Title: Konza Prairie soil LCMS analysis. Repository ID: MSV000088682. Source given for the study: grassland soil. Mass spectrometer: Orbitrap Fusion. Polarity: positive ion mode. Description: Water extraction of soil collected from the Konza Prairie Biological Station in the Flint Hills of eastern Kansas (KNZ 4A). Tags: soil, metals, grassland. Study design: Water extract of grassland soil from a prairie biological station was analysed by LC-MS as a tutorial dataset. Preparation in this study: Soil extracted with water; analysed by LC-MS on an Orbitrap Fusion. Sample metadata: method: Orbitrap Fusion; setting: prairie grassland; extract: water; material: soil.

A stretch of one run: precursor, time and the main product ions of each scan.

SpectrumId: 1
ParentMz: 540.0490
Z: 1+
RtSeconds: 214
#m/z | height (%)
355.141 | 100
300.918 | 69
495.023 | 49
302.902 | 42
132.024 | 36
283.130 | 35
302.054 | 32
356.072 | 29
371.062 | 29
168.821 | 28
417.791 | 26
224.022 | 26
284.238 | 25
522.097 | 25
360.358 | 24
393.212 | 23
405.351 | 22
148.173 | 21
410.960 | 17
319.662 | 16
376.028 | 16
418.976 | 15
END

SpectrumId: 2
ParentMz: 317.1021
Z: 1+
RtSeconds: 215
#m/z | height (%)
203.873 | 100
186.006 | 45
139.986 | 17
157.914 | 16
221.835 | 15
168.057 | 7
270.959 | 6
252.993 | 4
206.110 | 4
272.065 | 4
141.971 | 3
207.025 | 3
204.948 | 3
86.121 | 3
299.121 | 2
158.978 | 2
187.958 | 2
END

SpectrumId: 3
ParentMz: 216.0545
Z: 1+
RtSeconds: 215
#m/z | height (%)
84.873 | 100
141.889 | 64
160.011 | 38
169.923 | 26
102.883 | 26
205.954 | 25
188.905 | 23
187.900 | 20
140.015 | 18
157.841 | 17
170.967 | 12
86.032 | 8
151.999 | 7
120.962 | 6
84.115 | 4
134.016 | 3
126.071 | 3
206.758 | 3
178.055 | 3
189.832 | 3
123.957 | 3
141.161 | 2
END

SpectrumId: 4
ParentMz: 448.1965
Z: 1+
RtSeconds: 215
#m/z | height (%)
203.980 | 100
317.033 | 95
298.989 | 23
221.899 | 22
185.989 | 22
299.955 | 10
317.868 | 9
272.014 | 6
271.012 | 5
205.062 | 2
370.992 | 2
END

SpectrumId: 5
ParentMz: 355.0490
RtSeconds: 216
#m/z | height (%)
298.355 | 100
259.936 | 47
243.899 | 30
214.932 | 30
326.846 | 29
232.833 | 28
242.047 | 28
284.979 | 27
223.808 | 25
293.093 | 25
278.043 | 24
305.186 | 23
308.973 | 22
213.866 | 22
243.001 | 21
271.091 | 21
274.800 | 21
281.771 | 20
290.170 | 20
300.989 | 19
318.870 | 19
228.910 | 18
END

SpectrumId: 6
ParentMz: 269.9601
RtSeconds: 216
#m/z | height (%)
205.894 | 100
213.919 | 58
187.821 | 56
207.137 | 51
200.904 | 44
224.022 | 39
204.866 | 36
225.914 | 35
229.037 | 30
235.146 | 27
234.138 | 26
207.948 | 25
84.996 | 24
180.138 | 24
190.116 | 23
183.779 | 23
198.024 | 21
240.140 | 21
219.986 | 21
222.749 | 21
208.869 | 20
175.054 | 17
END

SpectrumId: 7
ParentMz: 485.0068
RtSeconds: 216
#m/z | height (%)
354.989 | 100
372.783 | 96
426.914 | 22
373.877 | 20
288.099 | 19
357.329 | 17
344.007 | 16
86.049 | 15
269.937 | 15
440.962 | 12
147.985 | 11
457.873 | 10
306.214 | 9
297.693 | 8
374.971 | 8
461.856 | 8
388.283 | 8
355.890 | 7
379.278 | 7
228.789 | 7
406.487 | 6
264.953 | 6
END

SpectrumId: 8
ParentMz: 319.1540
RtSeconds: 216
#m/z | height (%)
205.936 | 100
301.060 | 34
187.965 | 28
188.947 | 12
223.889 | 12
169.997 | 11
142.006 | 9
284.010 | 7
160.033 | 6
204.874 | 6
255.002 | 6
171.025 | 5
273.052 | 5
203.949 | 4
158.052 | 4
208.148 | 3
301.978 | 3
283.045 | 3
186.838 | 3
139.997 | 3
189.959 | 2
209.044 | 2
END

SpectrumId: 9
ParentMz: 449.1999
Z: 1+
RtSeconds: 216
#m/z | height (%)
204.003 | 100
318.016 | 85
317.012 | 47
205.031 | 35
354.925 | 22
385.007 | 21
185.911 | 21
300.054 | 20
372.993 | 19
221.976 | 15
299.052 | 13
402.845 | 9
186.982 | 9
301.005 | 8
272.084 | 7
318.952 | 7
222.941 | 6
372.115 | 4
399.007 | 3
273.038 | 3
417.131 | 3
289.922 | 3
END

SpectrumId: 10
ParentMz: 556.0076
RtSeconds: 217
#m/z | height (%)
538.939 | 100
510.986 | 100
355.426 | 81
538.019 | 51
426.897 | 51
493.938 | 44
148.026 | 43
331.998 | 37
318.114 | 27
346.092 | 27
297.933 | 22
424.845 | 21
349.697 | 21
130.036 | 20
291.044 | 20
85.953 | 19
495.163 | 17
136.089 | 17
328.187 | 16
369.269 | 15
344.236 | 15
385.154 | 15
END

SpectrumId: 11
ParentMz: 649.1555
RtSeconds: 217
#m/z | height (%)
370.918 | 100
388.925 | 15
372.966 | 11
371.870 | 11
354.963 | 9
353.973 | 6
148.041 | 4
325.980 | 3
353.066 | 2
END

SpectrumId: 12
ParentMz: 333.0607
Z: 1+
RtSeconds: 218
#m/z | height (%)
203.959 | 100
205.992 | 40
185.982 | 33
301.101 | 22
221.953 | 17
319.009 | 13
187.964 | 10
205.239 | 9
157.961 | 9
139.927 | 8
224.042 | 6
188.886 | 6
223.171 | 4
314.957 | 4
142.010 | 4
170.058 | 4
207.039 | 4
167.928 | 3
159.996 | 3
284.146 | 3
269.927 | 3
221.171 | 2
END

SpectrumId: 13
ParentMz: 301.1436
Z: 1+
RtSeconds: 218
#m/z | height (%)
254.999 | 100
187.903 | 60
205.947 | 44
178.985 | 40
86.003 | 27
236.978 | 24
142.009 | 21
229.139 | 17
255.979 | 17
169.960 | 17
187.110 | 15
272.964 | 13
159.999 | 11
210.989 | 11
209.045 | 9
132.083 | 9
262.271 | 9
206.963 | 8
214.000 | 8
282.911 | 8
171.921 | 7
188.861 | 7
END

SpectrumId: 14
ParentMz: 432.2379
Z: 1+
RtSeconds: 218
#m/z | height (%)
301.102 | 100
319.016 | 71
206.060 | 32
188.012 | 7
284.085 | 6
302.023 | 5
255.072 | 4
300.160 | 4
317.809 | 4
287.980 | 3
320.284 | 3
224.008 | 3
188.943 | 3
321.372 | 2
283.145 | 2
273.151 | 2
END

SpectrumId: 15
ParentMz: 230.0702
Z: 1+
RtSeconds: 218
#m/z | height (%)
116.933 | 100
134.868 | 68
183.973 | 38
141.943 | 26
159.927 | 24
165.847 | 22
188.871 | 17
205.932 | 9
169.949 | 8
159.074 | 7
170.894 | 6
176.966 | 6
148.994 | 6
134.036 | 5
130.855 | 5
206.981 | 4
152.833 | 4
119.041 | 4
156.087 | 4
152.001 | 4
202.025 | 3
158.073 | 3
END

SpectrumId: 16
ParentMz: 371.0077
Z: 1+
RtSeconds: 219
#m/z | height (%)
325.963 | 100
284.910 | 35
352.979 | 22
355.043 | 22
353.865 | 18
128.922 | 18
325.085 | 15
343.846 | 15
273.045 | 13
111.026 | 13
269.005 | 10
314.253 | 9
259.959 | 9
274.282 | 9
309.186 | 9
343.043 | 8
101.054 | 8
327.939 | 8
222.793 | 7
301.705 | 7
241.915 | 7
346.093 | 7
END

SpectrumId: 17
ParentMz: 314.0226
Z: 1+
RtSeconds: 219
#m/z | height (%)
91.080 | 100
148.916 | 85
92.000 | 73
203.938 | 58
149.967 | 51
222.067 | 28
185.879 | 27
246.924 | 27
86.009 | 26
262.872 | 25
200.978 | 20
191.808 | 19
214.913 | 18
204.996 | 17
202.042 | 15
237.118 | 14
254.145 | 12
304.247 | 11
227.114 | 11
242.751 | 11
176.077 | 11
213.777 | 10
END

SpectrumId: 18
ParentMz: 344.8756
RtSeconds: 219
#m/z | height (%)
215.058 | 100
263.270 | 83
214.143 | 70
232.916 | 68
272.009 | 54
206.081 | 38
262.307 | 34
285.133 | 34
204.871 | 32
231.973 | 31
256.026 | 30
256.923 | 28
271.243 | 28
319.978 | 28
183.911 | 26
206.994 | 24
313.142 | 22
184.976 | 22
312.383 | 21
306.062 | 19
233.965 | 19
204.212 | 18
END

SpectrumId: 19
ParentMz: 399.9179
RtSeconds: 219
#m/z | height (%)
287.990 | 100
269.899 | 44
306.031 | 40
269.014 | 35
272.063 | 33
287.147 | 33
328.076 | 30
232.981 | 26
349.926 | 21
283.695 | 21
355.040 | 20
367.734 | 20
317.799 | 20
312.260 | 20
357.212 | 17
85.961 | 15
224.788 | 14
243.913 | 14
356.324 | 13
242.742 | 13
271.109 | 13
354.058 | 13
END

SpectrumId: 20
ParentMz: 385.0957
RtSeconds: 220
#m/z | height (%)
271.979 | 100
289.810 | 72
357.014 | 31
320.074 | 31
232.834 | 22
328.263 | 22
375.133 | 21
254.200 | 20
236.891 | 17
214.843 | 17
218.844 | 16
299.755 | 14
339.048 | 14
318.035 | 13
273.152 | 11
284.737 | 11
316.961 | 11
338.028 | 10
204.812 | 10
247.100 | 10
221.753 | 9
360.010 | 9
END

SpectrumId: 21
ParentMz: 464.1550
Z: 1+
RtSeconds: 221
#m/z | height (%)
314.900 | 100
203.905 | 95
333.009 | 56
221.894 | 19
360.821 | 19
185.957 | 18
402.026 | 11
342.951 | 11
287.796 | 10
301.971 | 9
296.965 | 8
288.853 | 7
269.872 | 7
332.291 | 6
315.920 | 5
271.944 | 5
318.046 | 5
417.948 | 5
317.173 | 5
299.931 | 4
358.845 | 4
319.974 | 4
END

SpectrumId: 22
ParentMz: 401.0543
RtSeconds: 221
#m/z | height (%)
355.031 | 100
372.881 | 78
390.897 | 10
287.857 | 8
320.100 | 7
86.081 | 5
259.899 | 5
328.262 | 5
286.771 | 4
269.947 | 4
329.089 | 4
308.985 | 4
132.035 | 4
381.713 | 4
340.777 | 4
373.709 | 4
278.067 | 3
306.215 | 3
255.977 | 3
288.927 | 3
387.212 | 3
308.117 | 3
END

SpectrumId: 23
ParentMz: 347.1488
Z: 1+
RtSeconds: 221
#m/z | height (%)
206.009 | 100
215.999 | 59
301.064 | 52
319.000 | 41
188.077 | 21
233.835 | 20
188.940 | 15
205.194 | 14
84.876 | 14
223.936 | 11
169.954 | 8
284.071 | 7
170.934 | 7
214.860 | 6
142.075 | 5
102.997 | 5
302.027 | 5
159.934 | 5
283.049 | 4
207.022 | 4
272.719 | 4
217.060 | 3
END

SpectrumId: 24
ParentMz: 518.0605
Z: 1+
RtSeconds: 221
#m/z | height (%)
370.998 | 100
354.962 | 36
373.005 | 18
353.977 | 18
352.901 | 14
388.812 | 13
371.989 | 12
396.339 | 8
424.017 | 7
387.067 | 7
326.022 | 6
358.872 | 5
355.955 | 4
343.771 | 4
317.776 | 3
456.062 | 3
392.304 | 3
364.198 | 3
385.022 | 3
86.069 | 3
373.984 | 3
500.151 | 2
END

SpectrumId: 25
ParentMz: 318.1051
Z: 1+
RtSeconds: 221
#m/z | height (%)
204.842 | 100
186.872 | 64
204.022 | 33
299.957 | 33
271.902 | 18
222.962 | 18
185.980 | 13
256.034 | 12
206.044 | 12
242.834 | 8
222.134 | 8
158.873 | 8
260.812 | 7
214.927 | 6
289.767 | 6
273.848 | 6
253.882 | 6
157.956 | 5
139.992 | 5
286.029 | 5
208.141 | 5
272.802 | 4
END

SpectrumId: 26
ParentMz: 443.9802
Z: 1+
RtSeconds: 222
#m/z | height (%)
314.009 | 100
300.025 | 65
331.918 | 57
318.039 | 47
312.660 | 23
321.684 | 22
370.392 | 21
385.694 | 20
339.880 | 20
426.143 | 19
327.885 | 19
329.151 | 18
357.956 | 18
398.050 | 16
246.945 | 15
344.144 | 15
204.860 | 15
376.267 | 15
331.243 | 15
333.769 | 15
351.700 | 14
342.229 | 14
END

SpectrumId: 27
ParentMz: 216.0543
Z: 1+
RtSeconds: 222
#m/z | height (%)
141.967 | 100
159.845 | 80
102.911 | 51
170.005 | 39
189.020 | 39
139.990 | 35
205.944 | 31
188.071 | 30
170.957 | 21
85.994 | 11
151.958 | 9
102.099 | 8
206.971 | 8
125.985 | 6
139.066 | 6
135.080 | 4
156.179 | 4
68.986 | 3
144.075 | 3
181.190 | 3
189.773 | 3
175.837 | 3
END

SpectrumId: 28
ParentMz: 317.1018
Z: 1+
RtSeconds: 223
#m/z | height (%)
203.882 | 100
185.973 | 43
157.890 | 16
139.879 | 16
221.936 | 14
204.960 | 6
167.960 | 6
271.086 | 4
206.126 | 4
271.991 | 4
158.918 | 3
142.056 | 3
207.096 | 3
221.079 | 3
253.033 | 2
299.122 | 2
285.150 | 2
END

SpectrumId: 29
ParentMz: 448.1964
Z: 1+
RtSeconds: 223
#m/z | height (%)
203.888 | 100
317.046 | 91
299.959 | 52
317.907 | 48
185.921 | 21
299.131 | 17
222.057 | 15
204.876 | 7
271.990 | 6
371.931 | 4
319.155 | 4
335.817 | 3
320.116 | 3
271.045 | 3
331.752 | 3
186.912 | 3
385.958 | 2
272.824 | 2
328.034 | 2
END

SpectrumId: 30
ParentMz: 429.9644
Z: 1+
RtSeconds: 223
#m/z | height (%)
317.931 | 100
299.949 | 89
204.827 | 21
316.050 | 13
186.862 | 12
342.813 | 11
301.977 | 11
232.879 | 10
301.035 | 10
325.115 | 8
401.930 | 8
326.365 | 7
261.183 | 7
313.715 | 6
299.141 | 6
348.341 | 6
343.956 | 6
311.996 | 6
285.938 | 6
303.920 | 5
290.969 | 5
316.980 | 5
END

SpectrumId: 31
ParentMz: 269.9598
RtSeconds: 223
#m/z | height (%)
225.886 | 100
206.022 | 53
208.117 | 48
197.898 | 40
207.054 | 40
188.086 | 39
179.929 | 38
209.894 | 29
224.049 | 22
191.806 | 21
158.876 | 20
162.795 | 19
220.080 | 18
170.101 | 18
180.959 | 17
176.856 | 17
205.003 | 17
161.914 | 14
157.113 | 14
174.982 | 14
85.022 | 14
56.930 | 12
END

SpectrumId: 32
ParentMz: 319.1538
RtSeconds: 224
#m/z | height (%)
205.973 | 100
301.152 | 39
187.949 | 24
205.108 | 18
188.954 | 16
223.867 | 13
169.968 | 10
141.919 | 10
159.952 | 10
284.122 | 6
203.925 | 6
170.929 | 6
273.043 | 5
207.141 | 5
186.946 | 5
255.058 | 4
157.916 | 4
283.013 | 4
139.980 | 3
208.175 | 3
239.079 | 2
209.034 | 2
END

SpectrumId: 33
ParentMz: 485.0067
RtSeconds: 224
#m/z | height (%)
354.974 | 100
372.967 | 58
440.953 | 30
353.678 | 27
438.996 | 21
375.031 | 20
350.301 | 17
288.091 | 17
395.031 | 16
394.201 | 13
377.032 | 12
317.728 | 12
292.909 | 11
348.240 | 11
327.911 | 11
389.881 | 11
367.657 | 10
439.847 | 10
315.977 | 9
358.279 | 9
361.392 | 8
334.944 | 8
END

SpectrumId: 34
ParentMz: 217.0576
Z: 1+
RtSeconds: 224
#m/z | height (%)
69.913 | 100
84.892 | 87
170.816 | 56
188.876 | 53
160.950 | 34
142.937 | 29
155.033 | 27
102.977 | 24
188.068 | 18
152.824 | 16
170.035 | 13
111.007 | 12
158.003 | 12
132.902 | 12
92.952 | 11
139.968 | 10
85.908 | 10
199.009 | 10
175.161 | 9
156.963 | 9
160.047 | 8
101.026 | 8
END

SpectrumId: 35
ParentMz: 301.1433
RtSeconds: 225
#m/z | height (%)
255.033 | 100
85.967 | 65
187.996 | 61
206.001 | 48
178.977 | 37
237.089 | 30
170.105 | 29
141.906 | 28
229.086 | 26
205.096 | 24
272.986 | 24
283.058 | 22
206.886 | 18
132.070 | 17
256.041 | 16
210.975 | 16
171.922 | 14
208.943 | 14
216.112 | 14
248.112 | 13
244.113 | 13
238.928 | 13
END

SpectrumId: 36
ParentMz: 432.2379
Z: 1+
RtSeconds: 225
#m/z | height (%)
301.092 | 100
319.029 | 82
206.000 | 35
317.875 | 17
300.026 | 14
301.982 | 10
287.931 | 9
284.042 | 7
205.255 | 7
319.976 | 7
223.946 | 5
188.967 | 5
269.921 | 4
320.676 | 4
188.054 | 4
321.765 | 4
326.043 | 3
273.034 | 3
287.271 | 3
386.045 | 3
335.900 | 2
330.751 | 2
END

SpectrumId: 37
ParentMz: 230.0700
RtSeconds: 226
#m/z | height (%)
116.899 | 100
134.953 | 85
98.907 | 68
184.058 | 57
141.919 | 22
139.953 | 19
160.008 | 16
188.174 | 14
152.033 | 14
176.937 | 14
152.901 | 12
170.067 | 11
84.929 | 11
165.928 | 10
99.915 | 9
212.092 | 8
144.999 | 8
159.123 | 8
129.847 | 8
202.104 | 8
78.957 | 7
193.999 | 7
END

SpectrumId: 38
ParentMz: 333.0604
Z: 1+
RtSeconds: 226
#m/z | height (%)
206.018 | 100
203.949 | 82
301.074 | 43
319.017 | 31
185.945 | 28
188.072 | 19
204.908 | 18
222.038 | 14
189.059 | 13
224.067 | 10
169.942 | 10
223.197 | 9
272.978 | 9
207.102 | 9
284.097 | 8
157.989 | 8
140.010 | 8
187.040 | 7
142.021 | 7
203.123 | 6
286.972 | 6
244.767 | 5
END

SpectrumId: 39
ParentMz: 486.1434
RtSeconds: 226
#m/z | height (%)
355.000 | 100
373.079 | 51
355.922 | 8
375.982 | 7
336.810 | 6
225.937 | 6
399.726 | 6
348.328 | 4
384.362 | 4
309.754 | 4
389.449 | 4
410.977 | 4
390.796 | 3
391.706 | 3
382.191 | 3
334.047 | 3
357.980 | 3
327.932 | 3
317.037 | 3
344.881 | 3
376.702 | 3
299.883 | 3
END

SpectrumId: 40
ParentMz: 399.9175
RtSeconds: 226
#m/z | height (%)
288.035 | 100
287.141 | 62
270.023 | 48
232.870 | 44
214.816 | 34
269.019 | 31
371.874 | 28
298.050 | 26
305.139 | 26
306.017 | 24
337.657 | 23
368.055 | 22
215.884 | 21
325.022 | 20
320.087 | 19
302.121 | 19
250.916 | 18
313.117 | 18
233.954 | 18
285.184 | 18
299.882 | 18
355.094 | 18
END

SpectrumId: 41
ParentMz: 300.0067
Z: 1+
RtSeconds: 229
#m/z | height (%)
204.973 | 100
186.830 | 98
204.038 | 50
158.827 | 31
176.969 | 29
188.055 | 23
226.087 | 18
232.855 | 17
218.072 | 17
247.051 | 16
272.152 | 16
206.092 | 15
282.070 | 15
84.869 | 14
219.142 | 14
211.931 | 14
222.246 | 14
259.810 | 14
242.850 | 13
256.103 | 13
203.183 | 12
267.978 | 12
END

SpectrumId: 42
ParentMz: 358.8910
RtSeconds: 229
#m/z | height (%)
246.935 | 100
340.967 | 47
261.083 | 45
272.729 | 43
313.108 | 41
242.140 | 38
200.917 | 35
282.854 | 29
288.788 | 29
215.100 | 26
277.740 | 25
256.926 | 25
271.090 | 24
263.070 | 23
316.099 | 22
270.061 | 22
276.264 | 22
241.091 | 21
301.708 | 21
222.853 | 21
216.909 | 20
300.015 | 19
END

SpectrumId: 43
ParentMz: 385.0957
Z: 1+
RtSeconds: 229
#m/z | height (%)
236.883 | 100
232.862 | 94
218.879 | 76
289.782 | 69
214.927 | 41
272.005 | 40
258.891 | 32
317.931 | 27
254.855 | 26
204.848 | 24
250.868 | 23
374.961 | 23
284.934 | 22
255.847 | 22
272.977 | 20
240.791 | 18
222.931 | 18
275.176 | 18
288.935 | 17
246.786 | 16
235.868 | 16
348.996 | 15
END

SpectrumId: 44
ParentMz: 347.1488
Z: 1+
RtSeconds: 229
#m/z | height (%)
205.978 | 100
215.960 | 59
301.029 | 50
232.906 | 38
205.018 | 35
318.979 | 34
214.857 | 27
188.017 | 23
258.811 | 21
188.947 | 19
233.945 | 18
240.857 | 17
285.087 | 13
245.838 | 12
302.972 | 10
230.749 | 10
186.929 | 9
203.994 | 9
284.066 | 9
169.845 | 9
224.044 | 8
302.087 | 8
END

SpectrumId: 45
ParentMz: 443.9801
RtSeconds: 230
#m/z | height (%)
331.949 | 100
314.016 | 88
318.007 | 61
299.960 | 59
342.270 | 32
349.973 | 32
290.775 | 26
344.208 | 26
260.893 | 25
272.873 | 25
415.897 | 22
376.000 | 22
346.904 | 22
339.121 | 21
312.943 | 20
327.312 | 20
345.332 | 20
295.906 | 19
232.900 | 19
320.088 | 18
363.046 | 18
331.140 | 17
END

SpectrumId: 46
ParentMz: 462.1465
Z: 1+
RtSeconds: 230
#m/z | height (%)
358.898 | 100
299.930 | 62
340.955 | 55
317.840 | 55
148.911 | 25
313.928 | 15
90.909 | 13
331.730 | 13
166.793 | 12
224.995 | 10
72.945 | 10
324.938 | 10
358.088 | 6
342.919 | 5
385.983 | 5
335.925 | 5
204.952 | 4
223.085 | 4
335.220 | 4
372.053 | 3
359.970 | 3
273.055 | 3
END

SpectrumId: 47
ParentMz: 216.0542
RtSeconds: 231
#m/z | height (%)
84.875 | 100
141.881 | 50
159.966 | 32
102.943 | 29
120.964 | 22
205.996 | 21
169.880 | 20
188.948 | 18
188.060 | 15
157.915 | 14
140.034 | 14
170.884 | 8
85.996 | 7
168.176 | 6
162.981 | 5
134.075 | 5
152.925 | 4
123.961 | 4
139.026 | 3
94.921 | 3
125.897 | 3
189.955 | 3
END

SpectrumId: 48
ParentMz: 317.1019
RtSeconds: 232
#m/z | height (%)
203.896 | 100
185.941 | 50
203.261 | 21
221.948 | 20
139.835 | 18
271.072 | 7
302.944 | 6
272.009 | 6
186.828 | 6
288.887 | 5
257.035 | 5
285.074 | 5
141.959 | 5
167.850 | 5
206.014 | 4
221.268 | 4
260.815 | 4
158.842 | 4
226.762 | 4
274.985 | 4
176.828 | 4
188.124 | 4
END

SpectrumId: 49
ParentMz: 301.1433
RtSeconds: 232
#m/z | height (%)
206.027 | 100
255.008 | 94
85.924 | 51
208.988 | 48
186.911 | 37
207.003 | 36
236.861 | 35
191.154 | 33
282.828 | 32
226.856 | 31
187.981 | 30
188.879 | 29
232.958 | 29
170.110 | 29
159.961 | 28
229.056 | 26
247.208 | 24
224.186 | 24
272.161 | 24
204.975 | 22
243.743 | 22
176.907 | 22
END

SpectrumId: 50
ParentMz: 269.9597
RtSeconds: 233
#m/z | height (%)
180.970 | 100
148.891 | 94
205.960 | 91
159.925 | 88
225.808 | 80
179.912 | 73
176.973 | 69
244.012 | 65
197.999 | 62
178.887 | 43
105.073 | 42
165.130 | 40
158.940 | 40
199.019 | 38
210.990 | 37
172.047 | 35
196.065 | 35
137.100 | 33
201.993 | 33
216.002 | 30
134.862 | 29
161.180 | 28
END

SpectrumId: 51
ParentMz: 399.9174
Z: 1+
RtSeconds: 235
#m/z | height (%)
232.837 | 100
269.960 | 67
287.873 | 65
236.791 | 35
303.062 | 33
233.917 | 32
246.771 | 31
214.825 | 31
288.868 | 29
273.147 | 28
250.776 | 27
273.849 | 26
309.362 | 25
317.378 | 24
295.122 | 21
306.291 | 21
296.001 | 20
264.088 | 17
332.250 | 14
299.051 | 13
328.745 | 13
277.197 | 13
END

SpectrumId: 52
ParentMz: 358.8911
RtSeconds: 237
#m/z | height (%)
246.923 | 100
228.878 | 80
232.749 | 63
340.996 | 63
214.774 | 50
204.913 | 45
313.077 | 43
315.147 | 33
272.966 | 33
207.033 | 30
217.027 | 30
292.938 | 27
285.003 | 27
295.032 | 27
245.946 | 27
268.203 | 25
298.013 | 25
245.028 | 25
234.837 | 24
260.954 | 23
286.750 | 23
248.024 | 21
END

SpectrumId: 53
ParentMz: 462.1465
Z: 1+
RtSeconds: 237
#m/z | height (%)
358.823 | 100
340.919 | 45
317.887 | 31
299.947 | 30
148.990 | 19
90.966 | 12
166.881 | 12
73.006 | 9
224.976 | 8
331.700 | 6
324.913 | 5
223.065 | 4
314.033 | 4
288.828 | 4
359.776 | 4
361.769 | 3
429.037 | 2
371.867 | 2
342.744 | 2
332.747 | 2
END

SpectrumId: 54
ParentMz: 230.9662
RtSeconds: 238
#m/z | height (%)
188.990 | 100
216.791 | 100
102.941 | 86
160.093 | 76
160.948 | 74
185.020 | 59
202.852 | 52
171.015 | 48
142.004 | 41
175.017 | 38
98.973 | 34
149.053 | 31
116.903 | 30
194.862 | 30
114.874 | 29
116.091 | 29
158.854 | 27
156.970 | 26
133.059 | 24
120.868 | 23
140.967 | 21
199.044 | 18
END

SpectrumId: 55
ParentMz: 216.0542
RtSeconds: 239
#m/z | height (%)
84.883 | 100
141.992 | 54
168.031 | 40
159.895 | 40
140.009 | 36
188.116 | 23
102.928 | 21
169.942 | 20
205.780 | 20
120.955 | 18
158.019 | 17
97.869 | 16
184.051 | 16
189.001 | 15
85.991 | 11
170.933 | 10
156.008 | 8
135.132 | 8
144.916 | 8
153.042 | 7
163.029 | 7
82.970 | 7
END

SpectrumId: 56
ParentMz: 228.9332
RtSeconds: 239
#m/z | height (%)
150.948 | 100
98.962 | 90
116.973 | 56
192.912 | 45
135.000 | 40
201.050 | 37
80.934 | 34
174.938 | 32
136.919 | 29
133.053 | 29
85.047 | 26
210.933 | 25
196.988 | 23
187.054 | 22
104.969 | 22
111.069 | 22
144.019 | 19
157.024 | 19
150.004 | 19
164.901 | 18
195.848 | 18
123.139 | 18
END

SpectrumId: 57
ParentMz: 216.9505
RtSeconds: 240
#m/z | height (%)
161.043 | 100
155.016 | 96
103.053 | 93
82.993 | 83
189.004 | 81
120.903 | 78
132.948 | 64
199.119 | 59
170.946 | 57
128.992 | 54
146.817 | 46
173.146 | 43
206.810 | 37
178.840 | 35
138.943 | 30
69.941 | 30
142.871 | 28
127.984 | 28
135.932 | 26
98.962 | 25
158.158 | 24
137.153 | 23
END

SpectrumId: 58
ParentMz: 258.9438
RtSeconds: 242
#m/z | height (%)
212.994 | 100
194.917 | 77
166.879 | 63
183.925 | 47
181.029 | 47
184.803 | 43
84.981 | 39
230.748 | 39
189.048 | 36
222.754 | 31
202.997 | 27
226.872 | 26
199.136 | 22
240.980 | 21
139.094 | 19
204.939 | 18
214.993 | 17
202.032 | 17
128.954 | 16
169.947 | 16
177.062 | 15
100.983 | 14
END

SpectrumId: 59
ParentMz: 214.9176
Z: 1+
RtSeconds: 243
#m/z | height (%)
154.924 | 100
136.825 | 56
95.012 | 37
74.054 | 33
154.146 | 32
130.834 | 32
167.971 | 32
119.033 | 29
183.056 | 28
205.167 | 27
184.057 | 23
168.913 | 23
81.031 | 22
105.114 | 22
156.965 | 21
173.111 | 20
104.015 | 18
179.161 | 17
198.178 | 15
187.897 | 14
109.135 | 13
56.933 | 12
END

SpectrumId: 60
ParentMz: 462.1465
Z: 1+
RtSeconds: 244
#m/z | height (%)
358.878 | 100
341.056 | 38
148.880 | 17
299.959 | 16
317.836 | 14
90.880 | 13
166.871 | 11
325.011 | 8
224.870 | 8
72.923 | 8
223.069 | 5
331.852 | 4
288.844 | 3
342.938 | 3
429.030 | 2
335.677 | 2
373.693 | 2
357.938 | 2
END

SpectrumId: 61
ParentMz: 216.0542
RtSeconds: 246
#m/z | height (%)
84.915 | 100
167.950 | 67
141.869 | 64
159.981 | 32
183.981 | 29
188.156 | 23
169.982 | 23
120.983 | 23
97.906 | 22
156.027 | 19
206.034 | 16
102.940 | 15
135.059 | 15
157.859 | 15
140.033 | 14
189.119 | 13
94.965 | 13
134.125 | 11
160.948 | 9
159.061 | 9
107.124 | 8
138.046 | 8
END

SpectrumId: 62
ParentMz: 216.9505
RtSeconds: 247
#m/z | height (%)
120.966 | 100
160.976 | 95
111.004 | 60
155.003 | 54
132.981 | 48
173.020 | 43
142.999 | 40
160.162 | 32
189.010 | 27
134.973 | 25
142.026 | 24
175.043 | 19
108.957 | 18
66.971 | 18
82.938 | 17
155.917 | 15
176.847 | 14
55.005 | 14
73.989 | 14
156.979 | 14
179.050 | 13
180.920 | 13
END

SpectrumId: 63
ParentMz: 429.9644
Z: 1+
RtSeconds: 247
#m/z | height (%)
300.035 | 100
317.935 | 89
204.975 | 23
324.998 | 20
232.853 | 20
288.841 | 20
290.851 | 18
309.252 | 16
320.285 | 16
318.931 | 14
301.806 | 13
341.153 | 12
186.835 | 12
214.996 | 11
331.188 | 11
255.961 | 10
335.939 | 9
311.092 | 8
386.199 | 8
369.673 | 8
129.034 | 8
327.376 | 7
END
